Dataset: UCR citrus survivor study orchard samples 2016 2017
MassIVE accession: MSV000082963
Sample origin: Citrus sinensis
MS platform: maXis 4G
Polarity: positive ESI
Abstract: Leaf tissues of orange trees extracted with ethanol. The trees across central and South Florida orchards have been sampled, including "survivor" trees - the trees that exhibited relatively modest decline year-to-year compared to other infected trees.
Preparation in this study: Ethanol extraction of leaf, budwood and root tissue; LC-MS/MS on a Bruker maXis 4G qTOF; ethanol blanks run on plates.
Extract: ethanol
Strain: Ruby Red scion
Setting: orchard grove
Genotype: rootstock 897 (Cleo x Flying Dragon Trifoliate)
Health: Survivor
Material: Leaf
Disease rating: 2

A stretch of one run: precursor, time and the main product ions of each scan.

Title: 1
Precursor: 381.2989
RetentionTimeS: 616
mz_array: [85.1016,118.9787,124.0868,166.9847,172.0877,189.0049,199.0182,217.9051,223.0895,240.1575,241.0524,245.1589,246.2809,305.8356,312.0441,313.1461,315.9086,316.8296,318.0668,323.0841,327.8133,335.2189,335.8855,337.7728,338.3390,339.8892,340.2315,341.2482,356.7236,357.1880,358.2171,359.1469,361.3004,373.2828,378.7990,381.3042]
intensity_array: [10,10,9,7,11,21,8,8,9,14,10,16,14,9,14,15,9,8,10,12,9,8,11,11,18,8,9,13,9,14,11,10,8,9,21,100]

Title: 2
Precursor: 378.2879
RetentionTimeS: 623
mz_array: [81.0662,85.0996,86.0927,93.0197,97.1011,98.1028,109.1076,112.0278,112.9914,121.0299,130.9998,149.0120,167.0223,217.2657,223.0470,226.1505,245.1550,254.1656,267.1632,267.2714,268.2690,306.2458,323.2251,335.3351,339.2134,341.2337,341.3034,342.2438,342.3028,359.2464,359.3155,360.2550,360.3081,363.2480,366.2911,378.2880]
intensity_array: [2,2,2,1,3,2,2,11,1,4,5,12,2,2,10,1,7,3,2,10,3,2,4,2,2,14,23,2,5,14,13,4,2,2,2,100]

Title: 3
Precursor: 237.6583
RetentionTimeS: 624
mz_array: [85.0971,94.0142,109.1031,112.9889,123.0864,124.0873,125.0586,131.0016,134.9933,149.0120,150.0166,167.0219,167.1731,172.0301,198.2249,208.1366,217.1457,219.2171,224.1494,226.1482,231.9423]
intensity_array: [13,14,14,8,14,8,12,34,12,88,13,67,6,9,14,34,81,10,5,100,22]

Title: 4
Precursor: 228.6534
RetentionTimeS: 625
mz_array: [75.0110,97.0634,115.0560,119.9733,128.0630,130.0713,139.1101,142.9889,143.9723,144.0627,147.0524,156.1012,159.0427,163.9877,167.0239,167.0468,168.0502,169.0619,173.0962,175.0010,175.0419,175.0783,176.0434,183.0807,183.9733,185.0601,188.0766,200.0504,201.0422,204.9908,209.0455,211.0689,213.0582,214.0588,218.1371,227.1417]
intensity_array: [35,20,14,24,13,13,12,12,20,15,18,17,25,16,14,14,22,15,26,17,100,17,22,15,23,16,19,14,13,27,12,14,42,33,18,16]

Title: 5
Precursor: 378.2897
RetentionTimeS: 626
mz_array: [84.0885,85.1012,95.0831,112.0063,112.0292,131.0012,149.0127,218.1530,223.0493,245.1540,249.1298,252.8499,254.1591,261.1338,267.2700,268.2707,293.0725,323.2182,324.8391,340.6936,341.2391,341.3035,342.2373,343.3210,345.8304,346.1237,351.9976,354.8936,359.2470,359.3139,360.2507,360.3489,361.3245,365.3130,375.3752,378.2901]
intensity_array: [3,5,4,4,12,13,9,4,10,15,6,4,8,3,10,10,4,6,5,4,13,18,4,3,4,8,3,4,9,17,5,9,3,4,4,100]

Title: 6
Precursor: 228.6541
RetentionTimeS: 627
mz_array: [95.0821,118.9418,119.0475,128.0614,129.9633,137.0056,137.1342,140.9981,142.0813,149.0073,155.0785,156.9566,158.0758,159.0388,162.9691,163.9637,167.0247,173.0591,173.0965,174.9566,175.0362,181.9752,183.0796,185.0564,187.0471,187.0781,201.0551,202.0484,209.9332,211.0707,213.0566,214.0549,222.1354,222.9141,226.1450,227.0652]
intensity_array: [12,9,12,13,9,11,17,10,12,13,10,13,8,11,15,9,14,10,11,16,100,9,9,12,67,15,11,9,9,22,12,23,15,13,13,9]

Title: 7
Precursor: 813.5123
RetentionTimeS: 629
mz_array: [119.0826,131.1144,133.1027,135.1203,174.1338,183.0744,183.1081,234.2280,259.2075,317.2007,333.1790,333.2282,335.2635,336.1956,352.9700,387.1214,402.4614,406.2347,465.1942,478.5142,481.3688,497.3210,500.1688,519.2913,520.2910,535.2833,536.2882,551.1846,569.5760,612.4644,613.4818,743.4266,757.4831,763.3400,810.9980,813.5135]
intensity_array: [1,1,1,1,1,1,1,1,1,2,1,1,3,1,1,1,1,2,1,1,2,1,1,6,2,5,2,1,1,3,2,1,1,1,3,100]

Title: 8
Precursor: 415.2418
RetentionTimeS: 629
mz_array: [95.0841,117.0677,135.1196,147.0265,151.0786,169.0426,171.0339,172.1139,231.0896,235.1668,241.1801,259.2093,269.1035,277.2133,280.9183,285.1614,288.0222,292.1861,293.0602,317.1819,333.1707,335.1826,338.1782,338.9093,348.3271,351.1841,373.2119,377.2722,393.7215,402.7703,406.1714,406.2396,406.7393,407.2487,408.2379,415.2425]
intensity_array: [5,11,5,5,15,5,5,5,6,5,7,12,7,7,5,7,7,6,9,21,17,21,6,5,6,10,7,5,6,5,6,100,52,9,8,15]

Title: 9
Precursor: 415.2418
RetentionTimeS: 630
mz_array: [81.0695,93.0702,95.0845,101.0219,122.1051,133.1003,143.0009,147.1165,149.0978,159.1136,167.0300,177.0031,185.0646,189.1654,191.1080,191.1387,213.0802,226.9547,276.1303,277.1440,277.2142,297.0412,317.1769,318.1766,325.2651,333.1740,335.1849,351.1571,351.1833,368.8293,373.2304,395.3680,406.1652,406.2393,406.7394,407.2401]
intensity_array: [5,5,8,9,6,11,5,11,5,6,5,15,5,6,9,5,6,6,12,11,5,5,26,6,5,14,23,10,9,6,8,7,7,100,64,23]

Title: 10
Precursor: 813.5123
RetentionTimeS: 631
mz_array: [127.0294,135.1188,147.1246,185.0423,197.1112,232.1703,241.2201,243.0801,260.2136,269.0632,301.0897,317.2115,335.2649,336.2630,368.1441,384.0220,434.2108,452.1967,465.2066,467.1112,507.6030,519.2963,520.2897,535.2797,536.2772,537.2816,553.2488,579.2701,589.0172,612.4769,657.6485,687.0016,744.4542,782.0180,811.5232,813.5153]
intensity_array: [1,3,1,2,1,1,2,4,2,1,3,2,1,1,1,1,1,2,2,2,1,5,2,5,2,1,1,1,1,4,1,2,2,1,1,100]

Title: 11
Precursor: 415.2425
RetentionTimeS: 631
mz_array: [83.0254,95.0829,97.0273,127.0399,133.1005,147.1186,151.0778,152.0838,153.1136,161.9811,166.9980,177.0042,182.9906,189.1279,191.0249,191.1035,222.0374,231.2152,248.1217,265.1136,274.1681,297.1309,303.1591,317.1722,320.2256,333.1699,335.1925,336.2016,339.8633,354.8155,406.1191,406.2380,406.7343,407.1840,407.7361,413.3412]
intensity_array: [12,15,13,9,11,17,8,13,12,11,8,18,9,9,9,10,10,14,12,13,10,10,9,54,9,24,36,13,10,12,9,100,27,10,13,8]

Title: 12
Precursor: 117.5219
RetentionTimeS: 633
mz_array: [94.9429]
intensity_array: [100]

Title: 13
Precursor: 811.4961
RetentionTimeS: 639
mz_array: [172.9497,235.0442,275.1959,276.2039,309.0720,315.1933,316.1924,333.2090,335.2566,339.2822,347.1807,350.2324,365.2328,489.1642,506.7445,518.9796,519.2893,528.2615,533.2298,533.2795,534.2641,538.8580,610.4241,612.4510,629.4888,670.4322,670.7308,681.5563,687.0391,696.8182,722.3433,781.6654,797.7740,807.5300,808.5317,811.4961]
intensity_array: [3,3,3,4,3,2,5,3,5,2,2,2,2,2,2,3,7,2,3,9,6,3,4,3,2,3,2,3,2,2,2,3,2,4,7,100]

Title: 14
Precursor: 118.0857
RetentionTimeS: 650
mz_array: [76.9326,118.0864]
intensity_array: [14,100]

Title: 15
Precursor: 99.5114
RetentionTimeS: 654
mz_array: [78.9986,88.0020,96.0088]
intensity_array: [42,100,33]

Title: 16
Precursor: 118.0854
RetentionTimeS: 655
mz_array: [93.9549,118.0854]
intensity_array: [8,100]

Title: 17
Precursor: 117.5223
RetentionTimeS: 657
mz_array: [76.9322,105.0198,115.9661]
intensity_array: [67,100,92]

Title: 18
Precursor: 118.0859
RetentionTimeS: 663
mz_array: [116.9747,117.9597,117.9796,118.0655,118.0862]
intensity_array: [20,16,5,6,100]

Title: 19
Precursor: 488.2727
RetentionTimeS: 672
mz_array: [95.0820,101.0218,121.1021,133.0491,137.1318,147.0307,158.9974,177.0059,189.0076,219.0518,221.2277,229.0641,229.1440,237.0265,276.2317,279.0377,301.0411,317.1799,318.1316,318.1798,319.1773,319.2697,321.0532,335.1419,335.1887,335.2592,336.1938,349.1580,349.6719,353.2028,358.1596,358.2075,418.1516,444.7844,449.4403,488.2731]
intensity_array: [2,3,3,3,5,3,2,6,3,5,2,2,7,2,3,3,2,44,3,7,3,3,6,4,29,4,13,9,4,4,5,3,2,2,2,100]

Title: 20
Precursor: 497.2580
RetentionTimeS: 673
mz_array: [81.0684,105.0518,121.0964,133.0984,140.9831,145.0487,155.0040,156.9926,174.9905,178.9968,179.0354,181.0170,183.0316,189.0071,191.0118,197.0496,198.9991,201.0726,205.0170,212.9718,225.0447,243.0519,261.2202,265.0702,279.0846,281.1096,332.1554,333.1620,335.1520,335.2595,336.1547,337.1496,431.3274,479.2947,494.5566,497.2628]
intensity_array: [25,12,23,12,17,13,13,14,22,11,13,13,15,24,15,16,14,11,15,11,26,18,12,13,34,13,33,20,100,36,41,64,15,11,12,21]

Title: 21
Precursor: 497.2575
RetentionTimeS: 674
mz_array: [85.0278,91.0409,97.0269,119.0524,127.0426,174.1453,174.9883,193.0521,197.0603,199.1538,203.9841,220.9915,225.0414,227.0810,239.0482,245.0441,255.9112,258.0888,272.0774,299.1857,322.8600,326.2039,332.1499,333.1578,335.1494,335.2611,336.1599,336.2665,337.1463,355.0986,367.6665,393.7328,494.2655,494.5719,494.7654,495.2723]
intensity_array: [13,21,31,13,13,14,16,14,14,18,13,14,25,17,17,13,15,14,14,14,13,13,38,19,100,19,13,14,35,13,28,19,20,16,16,15]

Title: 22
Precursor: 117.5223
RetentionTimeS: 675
mz_array: [116.0698,116.9688,117.0649,117.9593]
intensity_array: [29,100,49,44]

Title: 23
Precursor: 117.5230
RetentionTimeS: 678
mz_array: [76.9298,85.9459]
intensity_array: [100,84]

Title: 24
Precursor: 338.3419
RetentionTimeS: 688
mz_array: [81.0670,85.0619,97.0628,97.0997,107.0821,123.1173,124.1126,136.1222,137.1310,152.9533,155.1780,217.1562,222.8889,226.0900,237.2115,239.0860,254.0278,256.2501,266.2616,267.2516,272.9052,279.2129,287.0719,296.3324,297.3422,313.8909,321.3145,323.8667,336.2549,338.3447]
intensity_array: [10,10,8,10,9,13,9,9,7,8,13,11,8,5,8,9,7,9,11,7,8,6,11,10,4,8,7,14,11,100]

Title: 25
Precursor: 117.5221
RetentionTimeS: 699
mz_array: [76.9323]
intensity_array: [100]

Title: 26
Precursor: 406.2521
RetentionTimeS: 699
mz_array: [81.0312,81.0687,85.0279,91.0403,127.0390,140.0092,145.0497,167.0302,177.0212,190.9016,203.1781,213.0076,218.0143,220.0276,236.9646,240.9054,251.9703,265.9578,286.0657,304.0023,322.7233,342.1955,369.9116,384.2508,385.7385,385.9297,386.2446,386.7354,387.4334,394.7393,395.2460,395.7425,396.2494,396.6706,396.7436,398.2667]
intensity_array: [11,11,25,17,38,17,38,11,12,11,11,11,10,19,13,13,10,11,14,10,11,12,13,16,100,11,48,47,12,99,29,45,19,13,11,14]

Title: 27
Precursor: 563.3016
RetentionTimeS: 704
mz_array: [80.9485,90.0511,101.0551,156.0903,184.8853,203.0247,211.1445,235.1481,256.9091,282.8190,319.9726,375.8929,379.2852,402.7408,406.2035,406.3423,424.8262,432.1992,433.2014,447.2274,448.2124,461.1839,468.8174,507.2400,514.6229,524.9269,534.7007,535.2757,535.3028,556.1425,560.3078,560.4774,561.3345,561.4128,561.7910,563.3010]
intensity_array: [8,7,10,7,12,7,11,8,8,8,7,10,7,7,8,9,7,7,10,14,10,14,7,8,9,8,11,9,17,7,9,10,15,7,7,100]

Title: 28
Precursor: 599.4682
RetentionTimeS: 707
mz_array: [145.0983,147.1156,161.1349,171.1001,181.1582,185.0124,212.1615,213.1133,216.9805,229.2015,243.0536,247.2074,261.2219,261.2608,265.2433,267.2068,279.2034,299.2343,317.1745,321.2378,335.2577,342.3616,347.1917,352.2651,414.3034,472.7090,502.6869,513.6519,520.6877,526.4283,543.6085,554.4211,573.9850,581.4588,597.0617,599.4664]
intensity_array: [8,12,10,6,6,8,6,6,5,9,6,7,14,7,8,7,10,9,5,11,13,6,6,7,6,6,6,6,7,9,7,8,7,10,6,100]

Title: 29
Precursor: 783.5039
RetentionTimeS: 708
mz_array: [97.0700,115.0852,121.1004,122.0672,124.9982,161.1364,177.1287,184.0719,185.0417,185.0765,190.9882,233.9621,243.0826,338.1730,339.1722,347.9424,351.1908,374.1725,455.0518,469.7343,476.3543,505.2225,505.2802,519.2916,599.5018,601.5660,653.6375,716.5351,721.5742,725.0845,741.0429,758.7698,779.5034,781.1044,781.7012,783.5039]
intensity_array: [3,3,3,3,4,3,2,8,3,7,3,5,3,3,2,3,3,2,3,3,3,2,6,7,3,3,3,3,3,3,3,3,3,3,3,100]

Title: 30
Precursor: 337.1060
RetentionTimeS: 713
mz_array: [81.0676,114.0955,162.9053,203.0066,208.8858,252.1293,254.8538,279.1284,290.8733,296.3343,300.8850,335.1859,335.2153,335.2588,337.1040]
intensity_array: [8,6,7,9,8,8,10,10,4,4,11,8,8,17,100]

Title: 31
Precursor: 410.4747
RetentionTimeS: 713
mz_array: [80.9422,84.0869,90.9755,189.0043,208.8088,237.2186,238.0343,243.1745,244.0862,295.1176,312.8952,317.2751,354.8434,357.1083,359.8562,386.8152,408.4854]
intensity_array: [73,93,57,77,40,60,73,67,60,67,100,60,57,80,97,63,97]

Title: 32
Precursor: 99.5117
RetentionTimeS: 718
mz_array: [97.0093,98.0086,99.5130]
intensity_array: [100,10,65]

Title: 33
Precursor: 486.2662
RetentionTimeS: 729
mz_array: [85.0275,91.0391,95.0836,109.0988,125.9554,127.0380,145.0519,155.0075,157.0028,171.0297,174.9953,178.0191,183.0322,188.9700,191.0024,221.0134,225.0575,239.0594,254.0085,254.9969,271.0454,310.1020,311.0252,311.0993,312.0841,313.2735,318.9338,323.1075,335.1512,337.1474,356.1598,358.1023,358.1442,359.1439,360.1467,486.2631]
intensity_array: [13,17,11,14,9,18,16,8,8,15,12,7,9,22,11,10,8,12,8,9,7,72,7,23,8,13,10,26,25,17,19,11,100,41,13,15]

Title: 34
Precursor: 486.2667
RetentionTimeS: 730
mz_array: [91.0375,127.0373,140.9861,142.9748,145.0488,147.9652,185.0095,188.9764,189.0063,190.9993,208.9736,236.9933,245.0662,271.0936,277.1338,285.1235,310.1003,311.0294,311.0956,313.2681,320.2867,329.1013,333.1572,335.1483,335.2603,337.1718,344.1538,358.1464,358.2032,359.1031,359.1465,381.1325,431.1146,448.4611,484.7665,486.2705]
intensity_array: [17,21,9,10,9,12,18,12,13,19,10,20,16,10,11,15,41,15,14,18,10,10,15,36,13,15,10,100,12,10,13,10,10,10,10,57]

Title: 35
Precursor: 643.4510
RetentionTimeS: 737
mz_array: [159.1345,163.9078,206.1021,207.1738,222.8991,234.0819,240.8972,252.8859,269.9195,285.8226,292.1866,313.2712,331.1827,333.2413,335.2049,336.6834,351.2448,388.0327,398.1364,422.7992,436.8597,436.8932,476.0116,485.3120,507.4106,517.3793,519.4310,527.6841,560.6731,560.7349,572.2690,576.5085,601.7094,605.4667,641.4498,643.4547]
intensity_array: [9,5,4,7,4,5,5,8,6,5,5,5,13,6,5,9,4,5,7,6,5,5,4,6,7,6,7,5,6,4,6,5,5,4,12,100]

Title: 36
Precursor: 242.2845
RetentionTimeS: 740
mz_array: [99.1190,125.1325,141.0660,147.0407,157.1612,161.9645,183.0463,189.0562,196.0789,201.1176,202.0504,204.8776,210.8845,233.8999,242.2874]
intensity_array: [9,20,8,9,9,7,9,33,9,14,7,7,4,7,100]

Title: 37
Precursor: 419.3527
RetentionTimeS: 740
mz_array: [80.9496,82.9427,141.0543,145.1097,153.0174,153.0535,154.0570,184.8953,216.9267,218.9229,251.1602,274.7843,276.9235,277.0336,280.8953,309.7972,323.8172,325.8590,347.7944,389.0836,417.3159,419.3569]
intensity_array: [4,3,5,5,2,100,5,2,3,3,3,2,3,2,4,4,3,4,4,3,3,64]

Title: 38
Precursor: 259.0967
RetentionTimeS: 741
mz_array: [90.9769,128.0632,153.0459,159.0920,171.0912,175.1184,193.0511,201.0490,205.0759,209.8965,213.9725,215.0714,215.9493,215.9771,217.0442,217.1076,217.8830,218.0474,227.0723,228.8891,229.0484,229.0869,235.8968,236.8822,243.0685,253.9002,259.0990]
intensity_array: [30,8,8,11,11,6,6,9,9,7,7,12,7,7,18,8,4,6,29,11,53,10,6,7,17,4,100]

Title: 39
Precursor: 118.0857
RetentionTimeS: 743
mz_array: [76.9330,94.9437,95.0094,104.9401,118.0843]
intensity_array: [5,6,6,6,100]

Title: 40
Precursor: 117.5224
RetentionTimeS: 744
mz_array: [85.0379,92.9485,93.9616]
intensity_array: [100,85,62]
